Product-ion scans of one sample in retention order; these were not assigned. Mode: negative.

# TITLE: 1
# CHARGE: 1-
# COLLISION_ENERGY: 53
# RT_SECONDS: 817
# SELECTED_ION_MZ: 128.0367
# Ion m/z	Relative
57.9711	9
58.1287	10
62.1195	9
72.5798	10
77.4440	11
117.5970	11
128.0368	100
//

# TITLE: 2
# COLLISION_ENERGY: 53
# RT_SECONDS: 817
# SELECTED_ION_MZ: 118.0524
# Ion m/z	Relative
72.0093	28
74.0251	100
91.9892	43
118.0523	41
//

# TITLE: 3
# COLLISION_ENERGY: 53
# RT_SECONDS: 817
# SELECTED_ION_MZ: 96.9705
# Ion m/z	Relative
78.9594	100
79.9578	3
96.9707	6
//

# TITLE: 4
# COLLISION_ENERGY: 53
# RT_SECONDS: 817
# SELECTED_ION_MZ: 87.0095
# Ion m/z	Relative
51.7899	41
52.4946	43
54.3669	49
58.2716	48
60.4496	45
70.0478	52
78.1702	47
79.3714	56
87.0093	100
//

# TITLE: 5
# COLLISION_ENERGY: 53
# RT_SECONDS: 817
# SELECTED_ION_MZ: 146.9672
# Ion m/z	Relative
61.9884	100
65.2362	3
69.6136	3
91.3393	4
91.9929	5
95.2679	3
108.5479	3
109.2531	3
//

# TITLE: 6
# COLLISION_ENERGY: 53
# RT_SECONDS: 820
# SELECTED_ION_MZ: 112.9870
# Ion m/z	Relative
68.9959	100
112.9872	4
//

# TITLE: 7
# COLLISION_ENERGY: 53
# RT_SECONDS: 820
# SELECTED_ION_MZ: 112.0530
# Ion m/z	Relative
52.9461	3
86.9935	6
91.9933	5
112.0531	100
//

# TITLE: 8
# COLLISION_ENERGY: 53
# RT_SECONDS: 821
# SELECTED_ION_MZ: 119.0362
# Ion m/z	Relative
59.0140	52
59.2687	26
67.3957	28
91.9890	100
109.6106	33
116.0574	25
//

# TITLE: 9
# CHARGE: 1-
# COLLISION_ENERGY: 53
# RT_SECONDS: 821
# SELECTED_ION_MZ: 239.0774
# Ion m/z	Relative
52.6401	60
55.8968	67
70.2907	74
72.3394	74
79.0077	78
80.4863	75
85.6217	100
91.9901	96
180.7107	79
//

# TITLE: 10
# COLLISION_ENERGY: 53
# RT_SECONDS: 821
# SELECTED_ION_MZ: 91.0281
# Ion m/z	Relative
54.2491	100
55.7218	86
//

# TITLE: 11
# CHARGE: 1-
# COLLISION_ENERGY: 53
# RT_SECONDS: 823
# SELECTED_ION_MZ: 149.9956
# Ion m/z	Relative
60.4604	50
64.2994	46
71.2486	46
125.1828	54
127.7444	49
133.3758	52
137.0742	54
143.1431	57
149.9958	100
//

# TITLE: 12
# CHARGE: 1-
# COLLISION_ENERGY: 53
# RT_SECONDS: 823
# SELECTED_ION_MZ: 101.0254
# Ion m/z	Relative
50.0950	36
53.6675	35
57.1373	36
73.0297	40
91.9908	100
101.0255	47
//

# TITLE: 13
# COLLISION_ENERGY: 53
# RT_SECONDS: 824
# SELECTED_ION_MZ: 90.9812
# Ion m/z	Relative
53.9178	89
55.3227	81
56.7107	88
64.7931	90
65.2917	94
86.7187	100
//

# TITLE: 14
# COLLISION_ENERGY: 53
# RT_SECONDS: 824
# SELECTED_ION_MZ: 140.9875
# Ion m/z	Relative
62.1121	50
63.2313	52
69.6246	60
71.4349	70
82.8588	58
91.9925	100
126.5652	61
//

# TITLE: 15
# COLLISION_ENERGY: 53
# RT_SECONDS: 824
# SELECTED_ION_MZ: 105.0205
# Ion m/z	Relative
56.6801	19
59.0138	100
66.3981	18
80.5728	20
91.9891	24
100.6141	19
105.0205	22
//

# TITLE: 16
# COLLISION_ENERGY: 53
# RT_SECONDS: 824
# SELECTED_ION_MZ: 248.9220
# Ion m/z	Relative
56.5259	31
61.9884	26
73.8407	27
88.2229	30
99.9269	100
117.5195	27
201.6420	32
//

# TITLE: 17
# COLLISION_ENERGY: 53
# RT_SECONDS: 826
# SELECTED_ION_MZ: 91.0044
# Ion m/z	Relative
55.7144	84
58.8957	82
71.5067	100
74.8502	96
//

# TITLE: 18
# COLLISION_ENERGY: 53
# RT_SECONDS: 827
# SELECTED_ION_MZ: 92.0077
# Ion m/z	Relative
55.6812	92
60.9755	100
79.5723	97
//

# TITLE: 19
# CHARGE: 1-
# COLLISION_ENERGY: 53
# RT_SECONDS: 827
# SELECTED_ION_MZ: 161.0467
# Ion m/z	Relative
54.5995	84
58.0881	89
59.2160	82
72.8060	82
83.1516	85
93.2265	95
97.7028	100
101.4986	82
144.5852	92
//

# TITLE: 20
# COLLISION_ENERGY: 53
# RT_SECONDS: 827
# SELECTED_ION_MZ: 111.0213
# Ion m/z	Relative
61.0695	29
78.9595	100
91.0026	26
111.0214	50
//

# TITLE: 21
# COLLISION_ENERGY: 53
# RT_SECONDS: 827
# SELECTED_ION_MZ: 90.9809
# Ion m/z	Relative
52.8359	98
53.0394	100
65.6209	100
//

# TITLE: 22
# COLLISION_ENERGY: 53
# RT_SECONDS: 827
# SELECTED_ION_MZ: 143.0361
# Ion m/z	Relative
71.0140	17
78.9595	100
94.0492	17
96.9705	24
//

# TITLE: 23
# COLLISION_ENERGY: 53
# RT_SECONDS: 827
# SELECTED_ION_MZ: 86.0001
# Ion m/z	Relative
54.6974	16
55.9506	17
63.4692	17
86.0002	100
//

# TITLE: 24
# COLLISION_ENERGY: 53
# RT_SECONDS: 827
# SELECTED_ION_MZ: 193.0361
# Ion m/z	Relative
67.1050	82
68.4253	72
75.7007	80
80.7473	69
85.7396	72
104.3968	76
109.6107	100
118.5718	82
134.7069	87
//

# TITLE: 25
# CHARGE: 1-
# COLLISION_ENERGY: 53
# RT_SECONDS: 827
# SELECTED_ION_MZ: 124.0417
# Ion m/z	Relative
58.8977	37
66.0349	77
91.9924	50
117.0611	51
124.0420	100
//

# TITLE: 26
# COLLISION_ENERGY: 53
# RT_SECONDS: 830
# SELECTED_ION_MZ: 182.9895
# Ion m/z	Relative
68.9958	100
112.9871	26
//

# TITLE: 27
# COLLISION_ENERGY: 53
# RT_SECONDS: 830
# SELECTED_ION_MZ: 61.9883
# Ion m/z	Relative
61.9884	100
//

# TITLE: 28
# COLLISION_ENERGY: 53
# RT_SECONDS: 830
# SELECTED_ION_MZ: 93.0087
# Ion m/z	Relative
53.6892	100
54.3951	78
57.8514	87
58.0994	80
58.3079	83
59.8854	89
77.8981	88
84.3210	92
//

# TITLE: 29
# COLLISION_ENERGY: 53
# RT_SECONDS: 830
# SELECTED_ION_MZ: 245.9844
# Ion m/z	Relative
61.9883	100
//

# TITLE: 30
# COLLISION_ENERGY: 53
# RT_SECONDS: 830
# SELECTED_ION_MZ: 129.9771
# Ion m/z	Relative
61.9883	100
80.9176	15
88.0411	26
91.9920	41
//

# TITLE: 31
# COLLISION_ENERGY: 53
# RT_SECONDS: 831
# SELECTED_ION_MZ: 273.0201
# Ion m/z	Relative
68.9962	100
70.7367	21
91.9902	50
95.3197	29
98.3995	22
116.2262	24
//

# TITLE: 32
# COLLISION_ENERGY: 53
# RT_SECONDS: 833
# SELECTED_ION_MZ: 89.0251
# Ion m/z	Relative
54.1537	1
63.0420	1
71.0139	2
89.0252	100
//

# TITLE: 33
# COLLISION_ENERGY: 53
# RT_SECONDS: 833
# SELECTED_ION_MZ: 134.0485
# Ion m/z	Relative
72.0176	17
91.9901	22
92.0262	31
107.0378	22
116.0089	31
134.0488	100
//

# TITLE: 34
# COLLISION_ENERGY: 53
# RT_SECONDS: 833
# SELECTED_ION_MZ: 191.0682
# Ion m/z	Relative
91.9910	86
102.9498	78
131.0474	100
191.0688	61
//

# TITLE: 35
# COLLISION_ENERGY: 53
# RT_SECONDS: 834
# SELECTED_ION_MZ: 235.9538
# Ion m/z	Relative
50.8505	8
61.9883	100
64.1301	8
91.9913	20
191.1203	9
//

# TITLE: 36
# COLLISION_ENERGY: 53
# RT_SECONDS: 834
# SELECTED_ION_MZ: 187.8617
# Ion m/z	Relative
61.9882	100
70.0473	21
91.9901	36
93.8895	17
128.0752	20
129.1459	18
141.8697	50
//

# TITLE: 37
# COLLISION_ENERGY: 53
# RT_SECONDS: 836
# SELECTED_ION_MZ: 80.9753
# Ion m/z	Relative
72.2105	97
72.8823	100
//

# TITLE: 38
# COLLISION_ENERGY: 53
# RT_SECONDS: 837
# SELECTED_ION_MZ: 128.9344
# Ion m/z	Relative
51.1434	14
53.4436	13
71.4353	16
84.9437	100
88.5180	15
93.7437	15
96.3889	16
//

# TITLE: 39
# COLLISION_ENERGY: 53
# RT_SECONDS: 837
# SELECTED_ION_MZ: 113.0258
# Ion m/z	Relative
68.9959	100
//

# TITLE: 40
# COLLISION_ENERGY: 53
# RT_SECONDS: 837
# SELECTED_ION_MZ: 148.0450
# Ion m/z	Relative
53.2976	62
60.4664	69
61.7723	71
91.9928	100
115.9221	69
127.5554	79
//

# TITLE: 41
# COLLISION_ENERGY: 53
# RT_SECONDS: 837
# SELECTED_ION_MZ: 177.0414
# Ion m/z	Relative
79.0368	65
79.3107	65
79.6713	60
82.7595	73
91.9922	100
93.7066	61
100.7935	65
114.3530	69
149.5379	72
//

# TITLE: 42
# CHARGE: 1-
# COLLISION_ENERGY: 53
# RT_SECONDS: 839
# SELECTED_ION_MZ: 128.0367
# Ion m/z	Relative
82.9730	6
110.0354	7
116.0691	7
123.0492	8
128.0369	100
//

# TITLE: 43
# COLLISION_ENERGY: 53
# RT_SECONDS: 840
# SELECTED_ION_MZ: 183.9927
# Ion m/z	Relative
52.0284	8
68.9959	100
69.9992	50
113.9903	26
126.8450	11
//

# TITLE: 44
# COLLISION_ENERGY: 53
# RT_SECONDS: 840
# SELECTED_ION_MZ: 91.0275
# Ion m/z	Relative
50.8116	73
53.5217	83
53.6757	82
53.7669	65
58.5502	75
60.4941	76
78.5193	100
85.6762	87
//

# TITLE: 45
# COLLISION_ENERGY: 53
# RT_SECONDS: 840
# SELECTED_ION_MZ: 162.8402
# Ion m/z	Relative
57.5085	22
61.9886	35
82.2923	24
88.5475	26
103.7894	23
162.8410	100
//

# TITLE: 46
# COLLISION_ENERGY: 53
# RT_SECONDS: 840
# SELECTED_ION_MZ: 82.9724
# Ion m/z	Relative
66.0127	91
66.9596	93
71.0167	100
//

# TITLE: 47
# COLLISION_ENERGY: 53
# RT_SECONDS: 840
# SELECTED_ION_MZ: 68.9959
# Ion m/z	Relative
58.0913	100
//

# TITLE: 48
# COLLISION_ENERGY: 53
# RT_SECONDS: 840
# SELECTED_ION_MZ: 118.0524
# Ion m/z	Relative
56.8531	24
61.1702	29
62.2180	30
67.7102	28
72.0095	38
74.0251	100
74.6161	32
77.6586	25
86.2242	28
100.2418	30
102.5224	36
//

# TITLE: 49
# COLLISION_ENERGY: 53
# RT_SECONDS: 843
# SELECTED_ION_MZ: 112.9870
# Ion m/z	Relative
68.9959	100
112.9870	3
//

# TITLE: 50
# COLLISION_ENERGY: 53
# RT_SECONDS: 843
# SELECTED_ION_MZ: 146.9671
# Ion m/z	Relative
61.9884	100
//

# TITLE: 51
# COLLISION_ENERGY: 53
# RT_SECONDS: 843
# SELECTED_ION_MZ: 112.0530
# Ion m/z	Relative
51.6493	2
55.9733	3
62.5054	3
91.9921	5
92.3955	3
99.4687	4
112.0531	100
//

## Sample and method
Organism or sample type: Mus musculus
Instrument: Thermo Q Exactive Orbitrap
This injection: time: 4 h after injection; material: duodenum intestinal content; treatment: vehicle (saline); sample source: Intestinal content; treatment group: Vehicle; chromatography: HILIC; Merck SeQuant ZIC-HILIC (150 x 2.1 mm, 5 µm)
Data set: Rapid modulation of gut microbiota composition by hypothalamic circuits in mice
